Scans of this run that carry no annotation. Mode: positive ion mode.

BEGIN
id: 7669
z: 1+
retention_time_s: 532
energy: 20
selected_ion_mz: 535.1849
#mass, rel_int
299.123, 100
133.063, 57
281.113, 28
107.047, 25
263.102, 13
145.061, 10
300.128, 9
134.065, 7
149.057, 5
264.105, 5
END

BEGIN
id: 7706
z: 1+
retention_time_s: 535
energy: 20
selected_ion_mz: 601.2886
#mass, rel_int
347.217, 100
61.039, 87
365.227, 83
348.219, 43
271.202, 39
329.207, 26
313.212, 22
331.219, 22
141.016, 19
349.230, 15
289.214, 14
243.172, 13
507.252, 12
44.011, 11
330.211, 11
223.145, 11
231.135, 11
225.160, 10
272.204, 10
366.227, 10
157.061, 10
188.099, 9
367.240, 9
311.197, 9
161.093, 9
248.163, 9
283.201, 9
147.112, 8
END

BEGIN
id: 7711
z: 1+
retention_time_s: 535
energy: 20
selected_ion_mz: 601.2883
#mass, rel_int
347.217, 100
365.227, 76
61.039, 49
348.221, 32
271.202, 29
331.221, 29
329.205, 28
349.234, 20
366.231, 18
253.190, 16
147.115, 11
311.196, 9
330.212, 9
159.077, 7
44.019, 7
161.094, 7
312.198, 7
300.199, 7
251.177, 6
243.170, 6
313.214, 6
145.098, 6
193.101, 6
277.191, 6
171.114, 6
225.160, 6
305.173, 5
507.251, 5
END

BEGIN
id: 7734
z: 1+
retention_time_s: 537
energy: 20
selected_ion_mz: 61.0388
#mass, rel_int
48.427, 100
54.560, 100
END

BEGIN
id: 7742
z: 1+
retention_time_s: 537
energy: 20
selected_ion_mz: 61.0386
#mass, rel_int
43.983, 100
40.519, 17
43.925, 17
47.779, 17
48.623, 17
48.716, 17
END

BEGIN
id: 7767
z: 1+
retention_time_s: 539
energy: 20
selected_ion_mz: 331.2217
#mass, rel_int
331.220, 100
67.054, 33
115.053, 32
43.018, 29
271.202, 28
41.039, 28
253.191, 27
45.033, 23
145.064, 19
175.109, 19
60.079, 18
55.054, 18
131.083, 18
145.098, 18
149.130, 18
185.129, 18
195.077, 17
128.060, 16
161.095, 15
93.068, 15
189.122, 14
199.149, 14
81.068, 14
157.074, 14
272.203, 13
141.013, 12
44.048, 12
118.075, 12
END

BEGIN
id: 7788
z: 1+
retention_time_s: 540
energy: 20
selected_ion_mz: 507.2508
#mass, rel_int
331.185, 100
141.014, 83
107.082, 65
331.219, 65
313.174, 54
334.196, 53
333.237, 52
197.087, 52
295.163, 51
329.170, 51
111.080, 42
316.197, 42
145.026, 41
149.059, 41
213.147, 41
137.091, 40
183.076, 40
149.130, 39
211.074, 39
86.095, 38
284.199, 38
330.176, 38
113.074, 36
167.073, 36
177.090, 34
199.018, 34
312.220, 33
333.202, 33
END

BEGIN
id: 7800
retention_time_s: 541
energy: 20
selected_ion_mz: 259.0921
#mass, rel_int
41.039, 100
213.098, 65
53.037, 59
107.046, 49
123.042, 47
55.018, 43
157.049, 41
130.062, 38
44.050, 36
57.069, 36
144.072, 36
46.065, 34
55.053, 34
135.053, 33
168.044, 33
215.138, 32
209.954, 31
158.094, 30
142.080, 30
177.055, 30
91.054, 29
141.068, 28
144.956, 28
172.094, 28
196.073, 28
43.017, 26
78.041, 26
149.057, 26
END

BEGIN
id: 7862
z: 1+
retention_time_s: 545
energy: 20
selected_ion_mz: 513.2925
#mass, rel_int
513.293, 100
85.027, 15
336.207, 13
59.073, 10
161.093, 8
189.161, 8
45.032, 7
183.064, 7
81.069, 6
73.028, 6
70.061, 6
280.144, 6
57.032, 6
130.083, 6
41.043, 6
130.064, 6
60.070, 5
42.034, 5
58.035, 5
181.117, 5
203.139, 5
167.101, 5
337.215, 5
105.069, 5
57.082, 5
295.020, 5
165.052, 5
51.991, 5
END

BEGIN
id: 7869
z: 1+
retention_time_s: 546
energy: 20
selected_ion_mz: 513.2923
#mass, rel_int
513.293, 100
336.212, 14
299.231, 13
144.099, 12
161.131, 12
284.109, 12
405.976, 11
143.083, 11
257.145, 11
317.242, 9
192.100, 9
105.067, 9
338.143, 9
180.103, 8
248.164, 8
81.034, 8
198.057, 8
203.056, 8
225.077, 8
274.108, 8
320.231, 8
121.097, 7
60.079, 7
161.056, 7
243.140, 7
69.070, 7
147.116, 7
214.161, 7
END

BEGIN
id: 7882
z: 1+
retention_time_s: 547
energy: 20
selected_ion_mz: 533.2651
#mass, rel_int
533.267, 100
219.099, 58
216.180, 19
200.021, 19
215.176, 17
159.117, 14
263.155, 14
339.251, 14
159.077, 14
199.030, 13
473.160, 13
99.079, 12
117.068, 12
265.178, 12
287.124, 12
337.222, 12
356.267, 12
165.072, 12
239.199, 12
181.102, 11
276.180, 11
357.158, 11
174.064, 11
206.053, 11
340.228, 11
133.098, 10
358.097, 10
165.090, 10
END

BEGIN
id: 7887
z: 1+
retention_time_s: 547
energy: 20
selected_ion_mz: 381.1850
#mass, rel_int
73.027, 100
79.051, 92
316.104, 77
381.187, 71
363.174, 69
60.081, 67
163.145, 65
97.027, 64
328.155, 58
107.046, 57
173.056, 57
70.064, 56
105.067, 56
149.057, 55
188.066, 55
55.052, 52
175.075, 52
108.079, 51
205.158, 51
146.096, 50
253.157, 50
43.053, 49
69.069, 49
173.133, 49
208.040, 49
207.168, 48
189.127, 47
206.079, 47
END

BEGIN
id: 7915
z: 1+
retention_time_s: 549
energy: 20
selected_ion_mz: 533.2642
#mass, rel_int
533.264, 100
357.233, 30
357.090, 25
217.156, 19
192.145, 16
117.069, 16
229.186, 16
135.040, 15
351.118, 15
170.108, 15
237.113, 15
103.038, 15
184.071, 14
479.258, 14
205.119, 13
217.027, 13
219.109, 12
264.130, 12
249.120, 12
342.117, 12
358.220, 12
358.237, 12
357.140, 12
473.170, 12
132.051, 11
171.062, 11
145.104, 11
158.068, 10
END

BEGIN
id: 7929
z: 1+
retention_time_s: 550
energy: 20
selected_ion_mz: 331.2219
#mass, rel_int
331.220, 100
277.192, 99
205.155, 81
187.143, 78
225.161, 68
313.211, 66
43.018, 61
135.116, 58
131.082, 56
145.099, 56
157.097, 53
253.192, 51
295.201, 50
213.125, 49
314.214, 49
129.068, 46
147.116, 44
189.125, 44
173.093, 41
117.067, 40
133.098, 40
93.068, 38
172.116, 38
67.053, 37
53.038, 37
167.083, 34
271.149, 34
51.022, 34
END

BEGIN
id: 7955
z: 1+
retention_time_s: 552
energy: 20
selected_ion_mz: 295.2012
#mass, rel_int
295.200, 100
155.084, 39
55.053, 38
129.067, 35
148.110, 34
171.114, 34
91.053, 33
197.129, 31
128.065, 31
204.168, 31
67.053, 28
277.187, 26
84.009, 25
135.113, 25
105.069, 24
203.142, 24
41.038, 22
144.020, 22
173.089, 22
55.932, 22
223.143, 21
212.033, 21
201.161, 20
209.127, 20
248.074, 20
147.114, 19
181.099, 19
184.121, 19
END

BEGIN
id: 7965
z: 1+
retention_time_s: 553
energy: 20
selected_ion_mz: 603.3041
#mass, rel_int
313.213, 100
349.232, 99
331.221, 88
314.214, 83
366.231, 71
301.212, 68
332.225, 68
61.038, 66
365.229, 51
295.200, 50
348.219, 46
147.113, 40
302.216, 36
209.130, 33
201.124, 33
271.202, 32
367.233, 32
227.140, 31
197.131, 29
253.189, 29
227.176, 28
195.114, 28
183.114, 26
319.222, 26
122.094, 25
145.100, 25
330.206, 25
358.252, 25
END

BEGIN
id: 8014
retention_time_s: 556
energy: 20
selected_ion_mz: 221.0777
#mass, rel_int
65.037, 100
41.039, 66
81.067, 64
115.053, 60
53.037, 59
161.057, 59
45.032, 47
221.079, 45
179.079, 39
131.048, 35
43.017, 33
119.083, 29
167.071, 23
187.073, 19
165.053, 19
72.937, 17
135.044, 17
55.644, 13
159.158, 10
117.848, 8
206.843, 7
47.403, 6
48.462, 6
70.458, 6
73.127, 6
78.387, 6
96.343, 6
END

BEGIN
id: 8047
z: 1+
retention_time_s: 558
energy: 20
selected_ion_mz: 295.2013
#mass, rel_int
295.203, 100
227.140, 66
151.022, 59
44.049, 55
185.093, 53
195.113, 50
237.086, 49
67.053, 48
69.073, 48
71.049, 46
141.067, 46
179.112, 46
225.154, 46
130.046, 43
55.018, 43
61.037, 40
179.080, 39
45.032, 38
230.125, 38
53.038, 37
55.054, 37
165.068, 36
277.143, 36
45.046, 35
178.079, 34
94.072, 34
180.066, 34
74.953, 33
END

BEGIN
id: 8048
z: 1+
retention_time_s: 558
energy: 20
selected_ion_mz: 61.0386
#mass, rel_int
43.987, 100
41.333, 17
46.407, 17
54.235, 17
END

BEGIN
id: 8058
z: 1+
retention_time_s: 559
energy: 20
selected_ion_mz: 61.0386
#mass, rel_int
47.486, 100
50.657, 100
57.660, 100
END

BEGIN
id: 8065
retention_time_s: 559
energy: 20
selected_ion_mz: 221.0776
#mass, rel_int
55.053, 100
174.060, 75
42.042, 67
45.033, 63
73.944, 60
107.048, 59
59.052, 57
147.080, 53
159.076, 53
91.052, 52
55.933, 48
43.016, 47
55.017, 43
161.060, 37
118.354, 36
213.974, 33
END

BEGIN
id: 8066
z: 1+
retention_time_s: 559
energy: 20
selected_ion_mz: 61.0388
#mass, rel_int
61.037, 100
42.113, 22
49.589, 22
51.493, 22
52.675, 22
53.084, 22
55.381, 22
56.937, 22
END

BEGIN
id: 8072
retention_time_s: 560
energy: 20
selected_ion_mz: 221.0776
#mass, rel_int
43.053, 100
52.031, 74
91.052, 70
128.060, 68
55.053, 62
189.066, 58
55.017, 56
93.068, 56
204.173, 56
164.056, 52
190.999, 52
145.064, 43
81.029, 31
145.744, 16
45.125, 13
75.675, 13
53.488, 12
109.279, 12
131.032, 12
150.756, 12
157.878, 12
217.177, 12
217.349, 12
END

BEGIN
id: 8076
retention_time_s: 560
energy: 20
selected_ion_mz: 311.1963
#mass, rel_int
311.194, 100
43.054, 60
55.054, 60
103.052, 54
73.029, 44
169.984, 41
115.052, 40
295.205, 38
121.065, 36
43.016, 35
79.052, 35
253.190, 35
143.083, 34
206.107, 34
149.089, 33
67.054, 33
41.038, 31
65.038, 31
255.057, 31
168.086, 31
197.091, 31
228.141, 31
95.526, 30
131.081, 30
133.102, 29
225.159, 29
45.033, 28
84.081, 28
END

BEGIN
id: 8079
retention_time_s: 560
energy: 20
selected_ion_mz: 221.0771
#mass, rel_int
42.043, 100
81.066, 92
43.017, 87
81.033, 87
67.054, 63
59.049, 60
154.119, 54
43.053, 52
176.107, 51
55.018, 43
55.933, 41
162.101, 30
53.032, 22
162.064, 19
42.637, 14
73.687, 14
92.891, 14
END

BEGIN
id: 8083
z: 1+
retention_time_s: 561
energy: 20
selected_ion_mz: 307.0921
#mass, rel_int
128.061, 100
149.022, 91
277.081, 85
307.089, 77
202.076, 76
235.072, 75
261.090, 55
103.052, 53
151.073, 53
177.978, 53
254.194, 49
55.053, 48
105.068, 48
93.068, 45
123.064, 44
205.063, 44
245.056, 44
293.077, 44
185.057, 43
110.066, 41
137.021, 41
43.017, 40
167.047, 40
123.042, 39
142.071, 38
225.161, 38
81.033, 37
249.087, 37
END

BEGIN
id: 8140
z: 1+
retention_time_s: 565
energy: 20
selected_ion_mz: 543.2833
#mass, rel_int
61.039, 100
271.203, 53
365.226, 14
447.233, 11
289.211, 11
119.083, 11
202.133, 11
281.219, 10
253.192, 10
44.013, 10
307.224, 9
105.068, 9
348.219, 9
305.209, 8
448.237, 8
226.165, 7
306.209, 7
213.160, 7
135.080, 7
149.095, 7
272.204, 7
347.218, 7
73.027, 7
141.018, 7
367.133, 7
465.234, 6
331.185, 6
143.085, 6
END

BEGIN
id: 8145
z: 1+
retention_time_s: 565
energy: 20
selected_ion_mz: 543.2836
#mass, rel_int
61.039, 100
271.202, 17
253.190, 11
44.012, 9
177.125, 7
133.084, 7
131.084, 7
133.099, 6
509.263, 6
151.073, 6
121.099, 6
107.084, 6
160.072, 5
183.114, 5
289.212, 5
214.163, 5
177.038, 5
307.223, 5
137.130, 5
159.115, 5
159.026, 5
185.132, 4
263.143, 4
334.204, 4
348.179, 4
366.188, 4
105.069, 4
366.097, 4
END

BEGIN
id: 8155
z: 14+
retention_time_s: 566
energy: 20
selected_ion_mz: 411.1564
#mass, rel_int
235.127, 100
237.142, 57
218.086, 32
320.250, 32
131.103, 30
355.147, 30
367.222, 29
61.038, 27
165.094, 25
96.042, 24
131.084, 24
81.069, 23
157.097, 23
189.125, 22
181.159, 21
236.134, 21
133.101, 20
155.079, 20
211.053, 20
43.016, 20
163.005, 20
179.081, 20
121.078, 19
60.989, 18
173.130, 18
187.109, 18
189.161, 18
140.931, 18
END

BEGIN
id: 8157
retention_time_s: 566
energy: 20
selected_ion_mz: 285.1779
#mass, rel_int
57.069, 100
55.053, 68
43.053, 52
69.071, 45
61.038, 35
41.038, 31
139.106, 28
166.058, 27
130.047, 23
129.063, 20
159.111, 20
268.179, 19
45.034, 19
95.085, 18
163.004, 18
81.067, 18
251.106, 18
121.028, 17
130.065, 17
133.098, 17
129.070, 17
136.087, 16
196.084, 16
225.124, 16
83.058, 15
138.019, 15
117.068, 15
197.126, 15
END

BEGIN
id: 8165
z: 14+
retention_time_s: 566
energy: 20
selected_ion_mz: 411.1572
#mass, rel_int
45.033, 100
235.126, 82
57.071, 77
159.115, 63
199.022, 60
128.059, 56
411.155, 41
67.052, 39
237.147, 39
263.175, 37
156.062, 36
76.038, 34
237.159, 33
277.177, 33
393.271, 32
189.161, 32
250.815, 31
82.062, 28
128.015, 27
235.162, 27
262.139, 27
121.100, 27
135.086, 26
171.114, 26
55.055, 25
241.027, 25
109.103, 25
176.112, 24
END

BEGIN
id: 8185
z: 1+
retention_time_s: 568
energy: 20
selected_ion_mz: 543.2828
#mass, rel_int
61.039, 100
271.201, 66
253.192, 29
289.211, 24
307.222, 20
143.083, 17
119.082, 14
447.241, 13
147.114, 13
159.113, 13
465.242, 10
369.129, 10
264.237, 9
429.221, 9
191.105, 8
257.029, 8
369.087, 8
131.084, 8
44.021, 8
60.045, 7
171.111, 7
349.233, 7
129.069, 7
198.037, 7
348.217, 7
254.200, 7
272.206, 7
91.054, 6
END

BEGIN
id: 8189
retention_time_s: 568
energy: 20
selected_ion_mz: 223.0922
#mass, rel_int
43.018, 100
178.120, 34
133.069, 32
149.017, 30
57.069, 30
107.081, 29
55.055, 28
149.059, 28
165.052, 27
53.040, 25
106.060, 23
67.055, 19
46.164, 5
47.052, 5
50.740, 5
71.685, 5
72.664, 5
76.432, 5
82.243, 5
89.361, 5
168.319, 5
216.534, 5
END

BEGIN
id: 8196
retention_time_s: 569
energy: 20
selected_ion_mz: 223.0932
#mass, rel_int
55.017, 100
67.055, 98
65.038, 84
51.024, 60
125.023, 58
43.017, 55
53.037, 52
57.066, 52
44.048, 51
55.058, 48
41.038, 46
91.051, 46
53.047, 44
117.070, 44
167.104, 32
40.661, 9
42.997, 9
72.944, 9
81.334, 9
93.032, 9
107.632, 9
110.731, 9
112.845, 9
132.103, 9
141.262, 9
147.902, 9
161.805, 9
223.096, 9
END

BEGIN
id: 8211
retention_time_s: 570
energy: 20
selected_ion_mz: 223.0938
#mass, rel_int
43.018, 100
79.053, 98
57.033, 60
57.069, 56
121.097, 56
77.036, 52
93.069, 50
43.054, 48
116.055, 48
41.038, 42
52.031, 42
55.018, 42
53.040, 39
55.053, 38
167.103, 38
119.082, 32
152.056, 31
67.053, 30
73.953, 23
163.071, 21
150.025, 20
81.879, 16
51.022, 13
164.104, 8
85.761, 7
92.448, 7
103.588, 7
118.039, 7
END

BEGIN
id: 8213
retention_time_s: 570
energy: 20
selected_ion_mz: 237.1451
#mass, rel_int
55.018, 100
55.053, 92
181.083, 82
135.079, 63
45.033, 61
81.070, 55
69.069, 50
66.042, 42
220.136, 38
131.084, 32
193.074, 31
44.057, 29
191.177, 29
125.092, 29
192.068, 29
91.068, 28
123.115, 28
139.073, 27
137.056, 27
215.045, 27
107.058, 25
133.098, 24
133.939, 24
182.085, 24
42.041, 23
129.055, 22
209.096, 18
51.022, 15
END

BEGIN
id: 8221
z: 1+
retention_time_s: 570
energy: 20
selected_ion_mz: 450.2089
#mass, rel_int
274.178, 100
61.039, 83
257.152, 77
179.141, 71
195.134, 69
277.140, 68
255.210, 59
274.141, 58
161.132, 54
258.157, 53
276.158, 45
131.085, 44
137.130, 43
325.125, 42
160.119, 40
275.158, 39
53.037, 39
57.069, 39
60.079, 36
161.094, 35
95.084, 33
99.079, 33
273.139, 33
274.227, 33
57.033, 32
111.004, 32
207.064, 32
141.019, 32
END

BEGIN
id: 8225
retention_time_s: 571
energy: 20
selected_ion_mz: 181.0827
#mass, rel_int
91.053, 100
55.052, 79
56.021, 69
103.056, 56
68.037, 50
79.052, 49
141.068, 41
118.065, 36
135.080, 35
68.995, 28
121.063, 26
106.008, 10
133.307, 10
173.658, 10
50.550, 9
55.536, 9
61.856, 9
70.907, 9
82.777, 9
87.865, 9
103.895, 9
111.475, 9
137.746, 9
152.102, 9
END

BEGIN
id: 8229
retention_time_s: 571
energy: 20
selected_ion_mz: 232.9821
#mass, rel_int
43.018, 100
120.079, 66
186.084, 46
51.026, 44
54.009, 41
55.053, 36
157.103, 35
91.052, 34
105.070, 31
128.063, 31
157.065, 25
153.030, 21
41.518, 8
61.109, 8
63.770, 8
71.391, 8
78.894, 8
80.700, 8
84.459, 8
92.581, 8
104.361, 8
125.417, 8
151.077, 8
153.147, 8
162.381, 8
171.556, 8
189.051, 8
END

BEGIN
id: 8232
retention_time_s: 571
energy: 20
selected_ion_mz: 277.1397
#mass, rel_int
41.039, 100
165.087, 84
217.121, 80
231.133, 77
57.033, 73
188.080, 72
259.132, 70
43.018, 69
231.172, 63
137.072, 60
161.056, 59
133.098, 57
189.083, 54
199.109, 53
203.142, 52
259.147, 49
137.097, 47
69.070, 46
175.076, 46
121.099, 44
67.052, 43
130.084, 40
212.114, 39
237.163, 39
109.097, 37
53.038, 35
131.083, 35
233.122, 35
END

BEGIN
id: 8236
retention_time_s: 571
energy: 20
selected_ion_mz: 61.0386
#mass, rel_int
52.253, 100
55.912, 100
END

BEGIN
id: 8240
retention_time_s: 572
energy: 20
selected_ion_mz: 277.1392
#mass, rel_int
165.089, 100
43.017, 92
41.037, 48
259.127, 47
107.044, 43
79.055, 41
114.983, 41
104.060, 38
67.053, 36
208.020, 36
165.066, 36
157.064, 33
59.048, 32
125.020, 30
215.104, 30
84.078, 29
147.116, 29
203.105, 29
157.099, 28
209.130, 28
232.136, 27
188.079, 26
85.074, 25
123.113, 25
131.047, 25
243.099, 25
151.073, 24
187.111, 24
END

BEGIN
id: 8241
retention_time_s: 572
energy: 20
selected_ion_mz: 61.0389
#mass, rel_int
40.757, 100
50.228, 100
56.890, 100
END

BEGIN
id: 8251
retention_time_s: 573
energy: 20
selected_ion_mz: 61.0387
#mass, rel_int
43.990, 100
44.012, 89
57.856, 23
END

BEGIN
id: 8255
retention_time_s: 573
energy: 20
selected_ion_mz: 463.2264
#mass, rel_int
288.156, 100
463.225, 51
203.066, 31
287.195, 26
288.202, 16
119.083, 15
289.159, 14
269.185, 13
161.092, 13
271.201, 13
160.050, 11
227.177, 10
179.082, 10
104.072, 9
210.140, 9
43.054, 9
131.313, 8
217.034, 8
105.067, 8
164.152, 8
188.047, 8
298.239, 8
286.141, 8
289.142, 8
145.102, 7
149.132, 7
290.180, 7
81.070, 7
END

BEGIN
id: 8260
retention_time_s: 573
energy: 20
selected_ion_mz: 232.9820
#mass, rel_int
41.038, 100
123.078, 56
59.048, 51
57.069, 50
187.075, 50
105.067, 47
129.068, 47
159.115, 46
115.070, 44
153.112, 43
107.082, 40
162.113, 40
51.022, 39
79.053, 36
171.083, 35
43.054, 34
70.072, 30
157.060, 27
191.140, 24
203.091, 12
69.180, 10
161.234, 9
225.412, 9
END

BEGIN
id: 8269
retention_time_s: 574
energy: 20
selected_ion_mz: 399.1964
#mass, rel_int
45.033, 100
69.068, 45
167.065, 42
131.031, 39
57.068, 32
65.036, 32
61.039, 31
224.170, 31
177.162, 30
217.084, 30
223.142, 28
235.166, 28
283.617, 27
222.057, 26
265.268, 26
163.115, 25
222.078, 25
164.069, 24
196.095, 24
43.054, 24
188.125, 23
55.060, 22
268.115, 22
59.047, 20
223.170, 20
326.102, 20
280.223, 19
308.191, 19
END

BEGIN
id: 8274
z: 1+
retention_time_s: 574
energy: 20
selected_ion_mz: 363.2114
#mass, rel_int
363.212, 100
129.066, 64
43.017, 39
130.073, 36
147.076, 34
153.067, 34
59.046, 33
185.093, 33
127.054, 32
121.061, 30
107.084, 30
117.068, 30
145.098, 30
84.079, 29
147.112, 29
241.152, 29
105.068, 29
273.182, 28
131.084, 27
309.180, 27
294.168, 26
179.984, 26
189.127, 26
286.104, 25
45.032, 24
93.067, 24
155.079, 24
165.068, 23
END

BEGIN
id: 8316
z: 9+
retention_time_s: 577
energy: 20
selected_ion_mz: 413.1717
#mass, rel_int
237.144, 100
159.115, 42
339.262, 38
413.171, 37
121.060, 31
191.142, 31
175.108, 30
220.177, 30
225.157, 29
396.272, 28
123.113, 27
43.054, 26
55.018, 26
55.055, 26
299.101, 26
160.117, 25
85.026, 24
107.048, 22
217.079, 21
377.236, 21
289.189, 21
58.063, 20
190.164, 20
115.055, 20
199.018, 20
269.191, 20
100.112, 19
81.068, 18
END

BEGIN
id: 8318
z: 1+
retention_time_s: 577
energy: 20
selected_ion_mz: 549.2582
#mass, rel_int
549.260, 100
375.175, 17
376.176, 14
112.075, 11
258.108, 11
210.078, 11
143.047, 10
491.223, 10
279.190, 10
337.202, 9
191.177, 9
294.194, 9
372.210, 9
213.157, 8
515.097, 8
156.069, 8
246.026, 8
355.259, 8
217.153, 8
279.213, 8
374.229, 8
222.092, 8
372.122, 7
225.124, 7
490.196, 7
360.080, 7
203.103, 7
373.304, 7
END

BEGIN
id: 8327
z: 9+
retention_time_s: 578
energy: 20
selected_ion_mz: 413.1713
#mass, rel_int
237.143, 100
201.161, 36
57.069, 25
219.171, 22
239.159, 22
231.165, 21
107.087, 18
227.125, 18
199.144, 17
264.122, 15
238.145, 15
115.048, 15
131.045, 15
353.155, 15
151.077, 15
41.038, 14
221.185, 14
45.032, 14
143.083, 13
139.108, 13
135.082, 13
158.107, 12
106.071, 12
121.100, 12
227.138, 12
209.128, 11
338.245, 11
43.019, 11
END

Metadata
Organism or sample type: Homo sapiens
Instrument: Bruker TIMS tof MS
Material: urine
Extract: untreated raw urine
Run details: sample source: Urine; factor: Metabolite peak Area
Dataset: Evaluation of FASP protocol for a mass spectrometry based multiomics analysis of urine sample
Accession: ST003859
